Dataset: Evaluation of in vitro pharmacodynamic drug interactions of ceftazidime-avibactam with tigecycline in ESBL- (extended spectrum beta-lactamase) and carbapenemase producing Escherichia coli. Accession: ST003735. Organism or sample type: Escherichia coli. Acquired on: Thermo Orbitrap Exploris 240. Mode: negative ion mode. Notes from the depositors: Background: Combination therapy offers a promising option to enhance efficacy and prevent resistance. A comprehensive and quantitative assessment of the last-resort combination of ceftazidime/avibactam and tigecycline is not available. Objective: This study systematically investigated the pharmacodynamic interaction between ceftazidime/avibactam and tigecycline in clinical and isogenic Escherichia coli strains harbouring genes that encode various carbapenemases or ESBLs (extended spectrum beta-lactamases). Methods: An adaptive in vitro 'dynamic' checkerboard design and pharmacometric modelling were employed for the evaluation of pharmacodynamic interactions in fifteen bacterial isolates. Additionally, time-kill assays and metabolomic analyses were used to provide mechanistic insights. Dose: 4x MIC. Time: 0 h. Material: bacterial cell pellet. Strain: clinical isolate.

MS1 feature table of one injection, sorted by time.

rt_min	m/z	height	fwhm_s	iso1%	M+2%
11.34	171.8745	1.4e5	5	-	-
11.34	192.9115	1.1e5	11	-	-
11.36	61.0182	1.9e6	3	-	-
11.36	146.9661	7.6e5	5	-	-
11.36	123.9022	5.1e5	50	-	-
11.36	208.9348	1.6e5	6	-	-
11.37	194.9060	1.8e6	8	-	-
11.37	160.0825	6.8e5	13	-	-
11.39	135.8949	2.3e5	18	-	-
11.39	223.7986	1.3e5	8	-	-
11.40	134.8948	2.1e6	14	-	-
11.40	136.8918	6.7e5	16	-	-
11.40	231.0236	2.7e5	4	-	-
11.40	136.8633	1.6e5	4	-	-
11.40	132.9004	1.0e5	16	-	-
11.41	128.0355	5.8e5	2	-	-
11.41	134.8650	3.2e5	31	-	-
11.42	147.0496	1.0e6	2	-	-
11.42	406.0024	1.8e5	6	15	-
11.42	184.9710	1.5e5	2	-	-
11.42	744.1049	1.4e5	6	26	-
11.42	194.9970	9.7e4	5	-	-
11.44	540.0539	1.9e6	6	15	4
11.44	134.8950	1.2e6	3	-	-
11.44	132.8680	6.1e5	29	-	-
11.44	146.0411	2.4e5	6	-	-
11.44	134.8663	2.1e5	30	-	-
11.44	146.0692	1.5e5	3	-	-
11.44	662.6035	1.5e5	4	-	-
11.44	73.5677	1.4e5	5	-	-
11.45	61.0182	2.1e6	4	-	-
11.45	128.0355	1.6e6	2	-	-
11.45	136.8634	1.6e5	20	-	-
11.45	237.0618	1.3e5	9	-	-
11.45	309.0400	1.3e5	8	-	-
11.45	246.9749	1.2e5	9	-	-
11.46	158.9393	5.7e5	30	-	-
11.46	306.0404	2.9e5	8	-	-
11.46	217.0832	1.3e5	6	-	-
11.46	78.9591	1.0e5	7	-	-
11.47	831.1366	2.0e5	7	40	-
11.47	735.1101	1.5e5	6	85	-
11.47	243.9767	1.3e5	8	-	-
11.47	387.2255	1.2e5	6	27	-
11.48	250.9880	4.5e5	9	-	-
11.48	809.1544	4.3e5	6	32	9
11.48	165.9603	3.5e5	9	-	-
11.48	246.9713	2.9e5	9	23	-
11.48	363.0557	1.4e5	8	-	-
11.48	145.0509	1.3e5	9	-	-
11.48	249.0552	9.3e4	5	-	-
11.49	102.0562	1.7e6	6	4	-
11.49	150.0594	7.8e5	6	-	-
11.49	187.9843	4.4e5	9	-	-
11.49	106.0696	4.4e5	6	-	-
11.49	808.1180	3.4e5	6	25	-
11.49	227.9607	2.8e5	9	-	-
11.49	100.9337	2.7e5	9	-	-
11.49	133.0144	2.5e5	23	-	-
11.49	746.1006	1.9e5	5	23	-
11.49	152.0598	1.8e5	4	-	-
11.49	181.9765	1.4e5	8	-	-
11.49	404.5538	1.2e5	6	73	-
11.49	414.5473	1.1e5	8	-	-
11.50	133.0523	8.2e5	6	-	-
11.50	331.0552	6.0e5	5	11	7
11.50	73.0296	4.7e5	36	-	-
11.50	184.9710	3.1e5	6	-	-
11.50	342.0801	2.1e5	6	-	-
11.51	315.0812	2.1e6	6	10	-
11.51	320.0979	7.6e5	5	7	-
11.51	168.0280	6.7e5	9	8	-
11.51	136.0438	6.2e5	2	-	-
11.51	337.0633	5.2e5	6	12	-
11.51	228.0491	2.5e5	8	-	-
11.51	336.0720	1.9e5	6	-	-
11.51	173.0447	1.3e5	8	-	-
11.51	358.0542	1.0e5	6	-	-
11.51	247.9697	8.9e4	9	-	-
11.52	163.0402	5.7e5	4	-	-
11.52	201.9815	5.2e5	9	-	-
11.52	191.0199	3.6e5	10	11	-
11.52	353.0373	3.1e5	6	11	-
11.52	106.0412	1.4e5	4	-	-
11.52	375.0194	1.3e5	7	-	-
11.52	185.9692	9.1e4	8	-	-
11.54	98.0248	8.3e5	9	5	-
11.54	218.0671	1.7e5	7	-	-
11.54	102.0383	1.5e5	8	-	-
11.54	359.0454	1.5e5	7	-	-
11.54	146.0716	9.7e4	4	-	-
11.56	61.0181	2.1e6	5	-	-
11.56	163.0402	9.5e5	3	7	-
11.56	132.0304	3.7e5	2	-	-
11.56	181.0508	2.8e5	5	14	-
11.56	91.0554	2.2e5	6	-	-
11.56	180.9909	2.1e5	7	-	-
11.56	101.0245	1.6e5	16	-	-
11.56	311.0015	1.4e5	5	-	-
11.57	305.0790	3.7e5	6	-	-
11.57	165.0195	3.7e5	24	10	-
11.57	218.9424	1.4e5	15	-	-
11.57	231.0236	1.4e5	6	-	-
11.57	321.0529	9.5e4	5	-	-
11.58	103.0038	9.2e4	28	-	-
11.58	133.9919	9.0e4	19	-	-
11.59	155.0019	4.9e5	14	-	-
11.59	327.0610	9.9e4	5	-	-
11.59	137.8920	8.9e4	14	-	-
11.60	91.0505	2.2e5	9	-	-
11.60	304.9792	1.3e5	18	20	-
11.61	132.0304	6.1e5	3	5	-
11.61	235.9691	2.1e5	7	-	-
11.61	176.8435	9.8e4	48	-	-
11.62	236.9530	8.4e5	21	-	-
11.62	295.0767	4.1e5	8	-	-
11.62	237.9530	1.3e5	19	-	-
11.62	145.9827	1.0e5	6	-	-
11.62	178.8432	9.8e4	36	-	-
11.63	136.8918	7.7e5	16	-	-
11.63	195.9060	4.1e5	18	10	-
11.63	135.8949	2.6e5	16	7	-
11.63	192.9115	1.4e5	18	-	-
11.64	61.0182	2.1e6	7	-	-
11.64	155.0019	5.2e5	4	-	-
11.64	221.0214	3.5e5	13	-	-
11.66	132.9004	1.1e5	16	-	-
11.67	251.9847	1.9e5	19	-	-
11.67	179.0383	1.6e5	9	-	-
11.68	106.0412	1.9e5	2	-	-
11.69	61.0182	1.9e6	4	-	-
11.70	83.0251	3.5e5	3	-	-
11.71	243.0624	1.8e5	5	12	-
11.72	165.0195	3.8e5	14	-	-
11.72	357.0037	1.7e5	6	-	-
11.72	345.0109	1.4e5	6	11	-
11.72	405.0322	9.9e4	6	-	-
11.73	239.0675	1.6e5	7	15	-
11.73	279.0599	9.5e4	5	-	-
11.74	188.0566	2.3e5	8	9	-
11.75	116.9287	8.1e5	22	-	-
11.76	235.9537	1.1e5	21	-	-
11.78	208.9347	2.1e5	12	-	-
11.78	136.8633	1.1e5	11	-	-
11.79	117.0194	6.2e5	3	-	-
11.79	179.0383	1.7e5	22	-	-
11.81	313.9311	8.9e4	14	-	-
11.82	117.0194	1.9e6	3	-	-
11.82	73.0295	6.3e5	6	-	-
11.82	158.9393	3.0e5	6	-	-
11.83	61.0183	1.9e6	2	-	-
11.83	172.9581	2.2e5	16	-	-
11.85	61.0182	1.9e6	3	-	-
11.85	174.0409	6.1e5	5	8	-
11.87	160.0617	2.3e5	6	-	-
11.89	146.9661	1.4e6	10	-	-
11.90	145.0507	9.3e4	11	-	-
11.93	61.0181	2.0e6	6	-	-
11.93	221.0044	1.0e5	12	-	-
11.94	99.0088	1.5e6	6	-	-
11.94	146.9661	1.3e6	4	-	-
11.95	316.9658	1.4e5	8	-	-
11.96	279.0098	1.9e5	7	-	-
11.97	201.9970	1.3e6	9	5	-
11.97	300.9919	1.9e5	7	-	-
11.97	221.8007	1.5e5	83	-	-
11.97	276.0522	9.2e4	9	-	-
11.98	257.0280	1.3e6	6	9	-
11.98	216.9447	1.2e6	8	5	3
11.98	273.0019	2.9e5	6	11	8
11.98	199.0225	2.0e5	8	-	-
11.98	223.7985	1.5e5	79	-	-
11.98	294.9838	1.2e5	8	-	-
11.99	106.0412	5.0e5	2	-	-
11.99	413.0109	9.0e4	5	-	-
12.00	171.0066	2.8e5	7	-	-
12.00	217.9448	1.4e5	9	23	-
12.00	397.0370	1.1e5	6	-	-
12.01	61.0181	2.1e6	9	-	-
12.03	401.0162	1.8e5	7	-	-
12.03	278.0006	1.2e5	7	-	-
12.04	229.0120	5.2e5	6	5	-
12.06	145.0144	1.9e6	3	-	-
12.08	194.9060	2.2e6	7	1	1
12.08	101.0245	1.8e6	5	5	1
12.08	132.8680	4.7e5	6	-	-
12.08	179.0382	1.6e5	3	-	-
12.08	229.9919	1.2e5	6	-	-
12.08	67.3422	1.0e5	3	-	-
12.09	347.0402	9.2e5	6	9	2
12.09	106.0412	2.6e5	3	-	-
12.09	227.9369	2.5e5	5	-	-
12.09	168.9909	1.2e5	6	-	-
12.10	134.8948	1.8e6	7	-	-
12.10	628.0559	7.6e5	6	17	4
12.10	136.8918	5.7e5	6	-	-
12.10	123.9022	4.8e5	15	-	-
12.10	644.0297	2.5e5	6	-	-
12.10	244.9396	2.0e5	3	-	-
12.10	200.9498	1.6e5	4	-	-
12.10	180.9237	1.2e5	182	-	-
12.11	302.5337	6.8e5	5	7	-
12.11	155.0019	5.8e5	46	3	-
12.11	158.9393	4.1e5	11	-	-
12.11	165.0195	3.4e5	9	10	-
12.11	67.3423	1.9e5	3	-	-
12.11	636.0431	1.3e5	4	19	-
12.11	303.0354	1.2e5	6	39	-
12.11	237.9530	9.2e4	25	-	-
12.12	136.8633	1.3e5	13	-	-
12.13	116.9287	7.6e5	16	-	-
12.13	170.8334	1.3e5	8	-	-
12.14	123.9022	4.7e5	4	-	-
12.14	208.9348	2.5e5	23	-	-
12.15	250.9817	1.6e5	18	-	-
12.15	286.9121	9.9e4	17	-	-
12.15	210.9318	9.8e4	23	-	-
12.16	278.0006	1.3e5	18	-	-
12.16	313.9312	1.2e5	17	-	-
12.18	306.0499	7.2e5	7	10	2
12.18	131.0351	1.8e5	16	6	-
12.19	134.8950	6.7e5	2	-	-
12.19	243.0987	6.6e5	7	10	-
12.19	123.9022	4.2e5	15	-	-
12.19	136.8633	1.4e5	4	-	-
12.21	313.0445	2.1e5	6	10	-
12.23	146.9661	1.4e6	12	-	-
12.24	196.9945	1.2e5	18	-	-
12.25	136.8634	1.4e5	2	-	-
12.26	134.8950	5.9e5	4	-	-
12.26	247.0937	4.2e5	6	9	-
12.26	172.9581	3.1e5	18	-	-
12.28	136.8634	1.3e5	3	-	-
12.29	117.0195	9.3e5	8	-	-
12.32	132.8680	5.9e5	9	-	-
12.32	106.0412	2.0e5	3	-	-
12.33	61.0182	1.9e6	15	-	-
12.33	61.9878	1.5e5	3	-	-
12.35	156.9910	4.1e5	283	-	-
12.35	562.0481	1.5e5	5	17	-
12.35	147.0325	1.1e5	6	-	-
12.36	393.5421	2.2e5	8	28	-
12.36	232.0076	1.9e5	6	7	-
12.36	383.5485	1.1e5	8	-	-
12.36	229.9525	1.0e5	8	-	-
12.37	383.0528	7.4e5	8	-	-
12.37	132.8680	6.1e5	16	-	-
12.37	606.0742	4.5e5	5	19	5
12.37	134.8650	3.2e5	26	-	-
12.38	273.1205	7.4e5	5	12	-
12.38	255.1100	1.4e5	6	13	-
12.39	61.0181	2.0e6	3	-	-
12.39	96.9697	8.2e5	2	-	-
12.39	766.1072	1.5e5	10	-	-
12.40	129.0194	1.0e6	6	5	-
12.40	134.8948	1.0e6	10	-	-
12.40	148.0333	6.1e5	6	15	-
12.40	78.9591	2.4e5	2	-	-
12.41	233.0780	1.2e6	3	7	-
12.41	246.9552	3.8e5	4	-	-
12.41	184.9549	1.9e5	4	-	-
12.41	251.0036	1.1e5	4	-	-
12.41	160.0252	9.4e4	3	-	-
12.42	272.8833	6.3e5	19	-	-
12.42	195.9060	5.3e5	4	8	-
12.42	359.9795	2.6e5	4	14	-
12.42	192.9115	1.8e5	6	-	-
12.42	303.0530	1.6e5	5	-	-
12.42	273.8832	1.2e5	10	23	-
12.43	61.0181	2.1e6	3	-	-
12.43	106.0411	1.9e5	4	-	-
12.44	182.9970	1.9e5	15	-	-
12.44	343.0916	1.1e5	5	-	-
12.45	61.0181	2.0e6	6	-	-
12.45	245.1143	5.8e5	6	11	-
12.45	227.1039	1.8e5	6	-	-
12.46	179.8846	1.7e5	9	12	-
12.46	232.9025	1.4e5	13	-	-
12.46	198.9834	1.2e5	14	-	-
12.47	178.8844	1.5e6	5	-	-
12.47	197.8951	1.4e6	11	11	-
12.47	314.9055	5.6e5	11	-	-
12.47	412.8828	3.6e5	9	-	-
12.47	278.9497	2.1e5	8	-	-
12.47	330.8795	1.9e5	11	-	-
12.47	158.9255	1.7e5	8	-	-
12.47	334.8799	1.6e5	8	-	-
12.47	428.8566	1.5e5	10	-	-
12.47	98.9739	1.3e5	7	-	-
12.47	414.8464	8.8e4	6	-	-
12.48	194.9006	7.0e5	10	-	-
12.48	216.9285	4.2e5	14	-	-
12.48	229.0119	2.0e5	9	-	-
12.48	198.9180	2.0e5	12	-	-
12.48	390.9008	1.3e5	6	-	-
12.48	207.9922	1.2e5	8	-	-
12.48	532.8410	1.1e5	11	-	-
12.48	96.9829	9.9e4	6	-	-
12.48	510.8590	9.5e4	5	-	-
12.48	314.8802	9.1e4	13	-	-
12.49	292.9235	7.9e5	8	-	-
12.49	296.8201	2.0e5	8	28	7
12.50	231.0987	5.9e5	5	9	-
12.50	213.0882	2.9e5	5	8	-
12.50	329.0758	1.4e5	5	-	-
12.51	174.9471	7.9e5	18	-	-
12.51	83.0251	5.2e5	13	-	-
12.51	106.0412	2.9e5	3	-	-
12.51	178.9728	2.8e5	16	-	-
12.51	236.9028	1.3e5	13	-	-
12.51	196.9011	9.8e4	11	-	-
12.53	254.9134	3.7e5	12	-	-
12.55	184.9585	1.4e5	4	-	-
12.56	83.0251	4.3e5	14	-	-
12.56	257.9749	1.8e5	5	-	-
12.56	184.9858	1.2e5	18	-	-
12.57	61.0183	1.9e6	3	-	-
12.57	166.9752	1.0e5	7	-	-
12.58	434.8646	1.2e5	14	-	-
12.58	352.8502	9.1e4	8	-	-
12.59	274.8723	4.7e5	13	-	-
12.60	152.9865	3.3e5	14	-	-
12.60	60.0181	1.1e5	4	-	-
12.60	234.9138	9.8e4	14	-	-
12.60	304.9791	8.7e4	13	-	-
12.62	336.8876	9.7e4	16	-	-
12.63	123.9022	4.0e5	4	-	-
12.63	217.0831	3.8e5	4	9	-
12.63	133.0144	3.2e5	7	-	-
12.63	273.8832	1.5e5	8	-	-
12.63	268.9161	1.3e5	12	-	-
12.64	272.8833	7.0e5	10	-	-
12.65	116.9287	3.4e5	8	-	-
12.66	61.0181	2.0e6	7	-	-
12.66	643.9576	1.0e5	6	-	-
12.67	191.0199	1.5e6	17	-	-
12.67	545.9810	1.8e5	8	16	-
12.68	134.8950	6.1e5	3	-	-
12.68	62.7837	3.5e5	3	-	-
12.68	179.0383	1.7e5	41	-	-
12.68	523.9992	1.7e5	7	13	-
12.69	123.9022	4.2e5	5	-	-
12.69	251.0037	8.9e4	9	-	-
12.70	61.0181	2.1e6	7	-	-
12.70	62.7837	5.1e5	3	-	-
12.70	117.0195	3.4e5	30	7	-
12.70	448.0045	2.9e5	7	18	-
12.70	685.0062	1.2e5	5	-	-
12.70	463.9782	1.2e5	7	-	-
12.70	192.0233	9.3e4	17	-	-
12.71	89.0245	4.9e5	143	-	-
12.71	587.0296	2.8e5	5	17	-
12.71	603.0035	9.4e4	6	22	-
12.72	134.8948	6.8e5	4	-	-
12.72	87.0088	1.1e5	59	-	-
12.73	106.0412	1.8e5	2	-	-
12.73	205.0355	1.3e5	19	-	-
12.73	168.9814	1.1e5	7	-	-
12.74	259.0225	2.1e5	6	9	-
12.75	618.0853	6.9e5	6	23	5
12.76	420.0222	4.8e5	6	10	-
12.76	133.0144	4.4e5	7	-	-
12.76	421.9706	1.3e5	6	13	-
12.76	377.0344	1.1e5	6	-	-
12.77	442.0040	1.2e5	7	17	-
12.78	233.0781	9.5e5	6	9	-
12.78	404.0483	1.3e5	6	13	-
12.80	345.0081	1.0e5	11	-	-
12.81	61.0182	1.9e6	3	-	-
12.81	134.0474	1.2e5	53	-	-
12.83	133.0144	4.4e5	10	-	-
12.84	246.0276	2.1e5	12	-	-
12.85	124.0197	1.6e5	12	-	-
12.85	269.0129	1.5e5	17	-	-
12.85	360.9640	9.7e4	6	-	-
12.86	219.0625	1.2e5	6	-	-
12.86	359.0156	9.8e4	6	-	-
12.89	83.0252	4.3e5	8	-	-
12.89	179.0383	1.6e5	8	-	-
12.90	61.0182	2.0e6	4	-	-
12.91	115.0038	1.2e6	3	-	-
12.91	134.8948	6.7e5	10	-	-
12.91	339.0463	5.4e5	6	25	-
12.91	71.0139	3.7e5	3	-	-
12.91	700.0770	9.3e4	6	27	-
12.92	61.0183	1.8e6	3	-	-
12.92	678.0950	8.1e5	6	22	6
12.92	349.5357	1.4e5	6	25	-
12.94	71.0139	7.1e5	2	4	-
12.94	259.0226	2.0e5	6	7	-
12.95	133.0146	3.0e5	7	-	-
12.95	122.9800	1.1e5	19	-	-
12.96	134.8950	5.7e5	4	-	-
12.97	61.0182	1.8e6	6	-	-
12.97	71.0139	7.8e5	3	3	-
12.98	83.0251	4.2e5	10	-	-
12.98	78.9591	1.7e5	4	-	-
13.00	289.0332	4.1e5	5	8	-
13.01	116.9287	4.7e5	7	-	-
13.04	172.9581	2.8e5	20	-	-
